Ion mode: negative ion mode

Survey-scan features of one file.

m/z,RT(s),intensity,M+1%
713.161,1038,2.7e1,-
425.086,1038,1.1e1,-
887.652,1038,6.3e0,-
220.818,1039,2.1e1,-
182.992,1039,1.4e1,-
198.856,1039,1.2e1,-
926.203,1039,1.8e1,-
137.889,1039,1.7e1,-
168.985,1039,9.1e0,-
201.853,1040,2.7e1,-
923.639,1040,7.1e0,-
572.420,1040,1.7e1,-
805.167,1040,6.1e0,-
813.452,1041,8.7e0,-
760.595,1041,7.1e0,-
806.610,1041,2.4e1,-
407.266,1041,2.3e1,-
437.337,1041,2.0e1,-
349.204,1041,1.8e1,-
176.839,1041,7.9e0,-
236.811,1042,2.9e1,-
150.884,1042,1.3e1,-
197.859,1042,1.1e1,-
265.151,1042,9.1e0,-
820.561,1042,5.1e0,-
437.329,1042,2.5e1,-
1001.209,1042,1.5e1,-
202.855,1042,1.2e1,-
751.514,1042,1.1e1,-
691.536,1043,2.7e1,-
102.930,1043,2.1e1,-
263.165,1043,2.4e1,-
178.837,1043,1.3e1,-
495.321,1044,1.5e1,-
293.183,1044,1.3e1,-
145.922,1044,1.1e1,-
132.896,1044,2.1e1,-
805.603,1045,3.3e1,-
683.491,1045,3.1e1,-
713.171,1045,2.9e1,-
